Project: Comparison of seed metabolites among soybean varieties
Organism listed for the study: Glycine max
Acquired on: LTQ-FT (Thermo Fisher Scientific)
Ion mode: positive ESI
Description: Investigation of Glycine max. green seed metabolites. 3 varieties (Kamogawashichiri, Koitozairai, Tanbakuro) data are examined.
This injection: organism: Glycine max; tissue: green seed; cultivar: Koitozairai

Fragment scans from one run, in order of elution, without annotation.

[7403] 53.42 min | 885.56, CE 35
strong (>30%): 607.24 547.29
medium (5-30%): 858.76 857.64 608.38 579.35 548.35
weak (<5%): 575.28

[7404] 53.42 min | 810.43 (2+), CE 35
strong (>30%): 736.63 680.06
medium (5-30%): 1221.53 1165.59 1164.50 1066.68 1065.52 994.57 793.23 788.12 737.60 728.03 722.69 681.14 666.02
weak (<5%): 1222.65 1166.58 789.05 667.01 380.10 378.97 377.90

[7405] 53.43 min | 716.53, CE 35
strong (>30%): 576.62 575.58 573.47
medium (5-30%): 574.91
weak (<5%): 698.15 696.38 554.40 243.40

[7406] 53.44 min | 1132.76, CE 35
strong (>30%): 1101.49
medium (5-30%): 1102.47
weak (<5%): 1083.66 665.46

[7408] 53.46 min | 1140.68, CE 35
strong (>30%): 1121.64 1082.66 1081.62
medium (5-30%): 1123.75 1122.68 1084.70 1083.60
weak (<5%): 1124.69 1111.76 1053.66 1011.71 1010.57

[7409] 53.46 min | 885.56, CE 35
strong (>30%): 607.28 547.30
medium (5-30%): 858.64 857.61 608.38 579.35 548.38
weak (<5%): 825.64 575.31

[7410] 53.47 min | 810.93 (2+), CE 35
strong (>30%): 1164.56 737.11 736.41 680.53 679.84 666.23
medium (5-30%): 1222.76 1221.72 1166.55 1165.56 1065.79 995.56 994.58 793.60 788.59 787.89 727.52 722.68 667.11 380.05 379.15 378.15

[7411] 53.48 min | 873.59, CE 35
strong (>30%): 594.41 593.45 533.40
medium (5-30%): 595.42 592.52 534.39
weak (<5%): 535.42

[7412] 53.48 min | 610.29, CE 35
strong (>30%): 448.30 397.28
medium (5-30%): 578.30 577.29 449.24 436.20 398.32 396.49 395.33 368.28 365.22 236.15 195.09
weak (<5%): 592.28 591.56 450.30 437.19 434.31 399.25 380.27 369.20 366.21

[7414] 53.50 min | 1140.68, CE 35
strong (>30%): 1121.67 1082.64 1081.65
medium (5-30%): 1123.60 1122.60 1084.73 1083.63 1010.64
weak (<5%): 1124.67 1111.69 1054.72 1053.62 1011.60 914.54

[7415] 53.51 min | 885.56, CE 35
strong (>30%): 607.26 547.35
medium (5-30%): 858.59 857.62 608.30 579.32 548.35
weak (<5%): 825.57 575.27

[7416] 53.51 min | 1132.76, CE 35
strong (>30%): 1101.50
weak (<5%): 1102.60 1043.38 833.97 810.78 665.45

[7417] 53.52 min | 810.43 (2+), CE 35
strong (>30%): 1164.55 788.20 737.09 736.33 680.16
medium (5-30%): 1222.59 1221.62 1165.56 1066.66 1065.61 994.46 793.82 792.94 789.25 727.62 723.12 722.40 681.08 679.36 666.13 379.88 312.04

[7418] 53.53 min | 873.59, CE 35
strong (>30%): 594.37 593.41 533.35
medium (5-30%): 595.35 592.50 534.38
weak (<5%): 561.41 535.38

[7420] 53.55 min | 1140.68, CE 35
strong (>30%): 1121.65 1082.65 1081.67
medium (5-30%): 1123.63 1122.72 1084.70 1083.64
weak (<5%): 1124.64 1054.73 1053.72 1012.57 1011.40 1010.55

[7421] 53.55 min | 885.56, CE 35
strong (>30%): 607.29 547.32
medium (5-30%): 858.71 857.73 608.39 548.38
weak (<5%): 826.66 580.41 579.37 575.37

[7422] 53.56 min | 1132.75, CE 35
strong (>30%): 1101.50
weak (<5%): 1102.53 1043.62 665.32

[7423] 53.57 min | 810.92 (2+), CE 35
strong (>30%): 736.62 680.17
medium (5-30%): 1222.69 1221.72 1165.59 1164.55 1065.52 793.29 789.03 788.16 738.12 737.46 727.86 722.78 681.00 666.13
weak (<5%): 1066.58 794.08 723.67 379.00 377.96 308.22

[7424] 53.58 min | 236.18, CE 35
strong (>30%): 86.01
weak (<5%): 87.02

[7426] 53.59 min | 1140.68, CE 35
strong (>30%): 1121.69 1082.71 1081.64
medium (5-30%): 1123.60 1122.65 1084.69 1083.69
weak (<5%): 1124.75 1111.67 1054.61 1053.60 1011.59 1010.59

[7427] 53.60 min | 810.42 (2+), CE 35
strong (>30%): 1164.55 788.20 737.06 736.37 680.11
medium (5-30%): 1222.61 1221.69 1166.60 1165.61 1066.61 1065.60 793.67 792.78 789.15 737.95 727.82 722.69 681.13 667.01 666.08 380.06
weak (<5%): 309.93

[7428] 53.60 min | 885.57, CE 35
strong (>30%): 607.30 547.32
medium (5-30%): 858.65 857.70 608.41 579.43 548.36
weak (<5%): 580.45 575.41

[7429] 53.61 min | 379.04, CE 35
strong (>30%): 311.99 310.04
medium (5-30%): 311.05

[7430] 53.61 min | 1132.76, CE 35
strong (>30%): 1102.56 1101.48
weak (<5%): 1044.52 1043.43

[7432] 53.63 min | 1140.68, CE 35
strong (>30%): 1121.66 1082.69 1081.65
medium (5-30%): 1123.66 1122.65 1084.73 1083.68
weak (<5%): 1124.75 1111.67 1054.69 1053.62 1010.66 879.59

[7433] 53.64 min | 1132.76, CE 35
strong (>30%): 1101.49
weak (<5%): 1102.46 1043.51

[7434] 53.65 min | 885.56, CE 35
strong (>30%): 607.24 547.33
medium (5-30%): 858.66 857.63 608.30 579.39 548.33
weak (<5%): 826.85 825.64 575.42

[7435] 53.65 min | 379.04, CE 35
strong (>30%): 310.04
medium (5-30%): 311.99 311.01

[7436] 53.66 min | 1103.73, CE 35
strong (>30%): 1043.48 666.35 665.30
medium (5-30%): 1084.58 1083.59 1045.59 1044.51 893.36 892.39 891.64 859.54 667.31 648.34 647.40 632.32 607.36 536.43 504.27 486.36 485.34 339.29
weak (<5%): 608.45

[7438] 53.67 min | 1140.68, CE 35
strong (>30%): 1121.68 1082.69 1081.71
medium (5-30%): 1123.68 1122.67 1084.82 1083.66 1053.68
weak (<5%): 1124.78 1112.64 1111.77 1054.66 1011.61 1010.58

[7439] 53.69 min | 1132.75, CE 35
strong (>30%): 1101.43
weak (<5%): 1102.70 1102.06 1083.48 1043.50 665.32

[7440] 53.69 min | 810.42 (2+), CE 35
strong (>30%): 736.60 680.52 679.82
medium (5-30%): 1222.57 1221.67 1165.64 1164.56 1066.64 1065.63 994.64 793.76 788.24 737.55 728.09 722.76 666.16
weak (<5%): 1166.76 789.29 727.45 723.68 456.33 379.04

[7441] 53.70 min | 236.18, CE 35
strong (>30%): 86.10
medium (5-30%): 87.12

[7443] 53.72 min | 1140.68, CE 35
strong (>30%): 1121.68 1082.66 1081.60
medium (5-30%): 1123.73 1122.66 1084.76 1083.66 1010.56
weak (<5%): 1111.58 1054.78 1053.61

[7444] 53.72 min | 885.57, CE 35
strong (>30%): 607.26 547.35
medium (5-30%): 858.57 857.63 608.28 579.43 548.42
weak (<5%): 825.63 575.33

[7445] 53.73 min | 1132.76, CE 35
strong (>30%): 1101.50
weak (<5%): 1102.56 1043.45 665.50

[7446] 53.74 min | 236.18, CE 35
strong (>30%): 86.04
medium (5-30%): 87.02

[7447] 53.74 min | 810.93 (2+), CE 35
strong (>30%): 736.66 680.09
medium (5-30%): 1222.70 1221.58 1165.55 1164.60 1066.59 1065.61 793.33 788.84 788.07 737.53 723.53 722.68 681.11 666.21
weak (<5%): 1166.69 995.55 994.63 794.01 727.72 308.37

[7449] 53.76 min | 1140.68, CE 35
strong (>30%): 1121.71 1082.68 1081.67
medium (5-30%): 1123.62 1122.68 1083.71 1010.61
weak (<5%): 1124.72 1111.75 1084.70 1054.79 1053.65 1011.66

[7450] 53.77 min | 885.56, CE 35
strong (>30%): 608.33 607.31 547.35
medium (5-30%): 858.71 857.63 548.45
weak (<5%): 579.46 575.38

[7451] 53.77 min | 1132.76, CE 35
strong (>30%): 1101.47
weak (<5%): 1102.53 1043.35 892.63 665.51

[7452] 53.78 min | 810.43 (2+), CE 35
strong (>30%): 736.65 680.51 679.78
medium (5-30%): 1222.70 1221.62 1166.58 1165.59 1164.58 1066.53 1065.51 793.12 788.26 737.46 727.68 722.62 666.59 665.85
weak (<5%): 789.20 738.16 723.84 379.92 308.21

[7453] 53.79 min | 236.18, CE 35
strong (>30%): 86.03
medium (5-30%): 87.10

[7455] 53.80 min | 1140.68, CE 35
strong (>30%): 1121.64 1082.66 1081.66
medium (5-30%): 1123.69 1122.64 1083.62
weak (<5%): 1124.81 1084.58 1054.69 1053.62 1011.69 1010.62

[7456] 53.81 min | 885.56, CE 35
strong (>30%): 608.33 607.38 547.37
medium (5-30%): 858.59 857.58 606.71 548.35
weak (<5%): 825.61 579.47 575.35

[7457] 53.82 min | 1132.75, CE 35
strong (>30%): 1101.48
medium (5-30%): 1102.40
weak (<5%): 1043.44 665.42

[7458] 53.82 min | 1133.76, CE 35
strong (>30%): 1102.47 1101.49
weak (<5%): 1043.58 892.56

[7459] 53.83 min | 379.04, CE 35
strong (>30%): 310.03
medium (5-30%): 312.00 311.13

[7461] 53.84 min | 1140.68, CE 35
strong (>30%): 1121.69 1082.69 1081.64
medium (5-30%): 1123.76 1122.69 1083.73 1010.72
weak (<5%): 1124.70 1111.64 1084.77 1054.57 1053.73 1011.77 879.71

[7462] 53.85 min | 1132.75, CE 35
strong (>30%): 1101.45
medium (5-30%): 1102.64
weak (<5%): 1083.83 1043.44 892.41

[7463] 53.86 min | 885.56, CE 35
strong (>30%): 607.33 547.31
medium (5-30%): 858.71 857.78 608.40 579.34 548.43
weak (<5%): 826.60 825.60 580.52 575.49

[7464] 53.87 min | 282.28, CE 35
strong (>30%): 265.28 247.30
medium (5-30%): 266.32 248.28 191.32 184.18 177.20 163.21 149.26 135.11 109.14 97.11 95.08
weak (<5%): 226.25 212.26 198.17 170.15 151.11 142.26 137.21 128.21 123.15

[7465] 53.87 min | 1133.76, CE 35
strong (>30%): 1102.50 1101.51
weak (<5%): 1043.51

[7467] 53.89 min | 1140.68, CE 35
strong (>30%): 1121.69 1082.69 1081.64
medium (5-30%): 1123.70 1122.72 1084.76 1083.67 1010.57
weak (<5%): 1124.73 1111.65 1053.71 1011.57 914.52

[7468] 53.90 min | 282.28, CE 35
strong (>30%): 265.28 247.24
medium (5-30%): 266.40 248.31 198.29 184.20 177.18 163.15 149.18 135.12 97.16
weak (<5%): 226.25 212.27 170.25 165.20 151.22 128.16 121.11 114.02 111.08 109.16 95.12

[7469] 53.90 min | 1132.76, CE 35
strong (>30%): 1101.48
medium (5-30%): 1102.43
weak (<5%): 665.43

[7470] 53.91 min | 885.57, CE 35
strong (>30%): 607.24 547.32
medium (5-30%): 858.66 857.62 608.37 548.35
weak (<5%): 826.61 825.63 580.46 579.35 575.34

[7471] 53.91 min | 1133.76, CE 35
strong (>30%): 1102.63 1101.50
weak (<5%): 1044.56 892.55 666.31

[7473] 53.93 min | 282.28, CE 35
strong (>30%): 265.31 247.32
medium (5-30%): 266.27 248.36 184.28 177.20 163.14 149.17 135.20 114.13 109.12 95.03
weak (<5%): 226.33 212.21 198.31 191.18 170.26 165.18 156.26 128.11 123.24 111.15

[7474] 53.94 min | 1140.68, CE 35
strong (>30%): 1121.69 1082.72 1081.69
medium (5-30%): 1123.70 1122.72 1084.58 1083.66 1081.04 1053.57
weak (<5%): 1124.70 1111.59 1011.64 1010.59 914.55
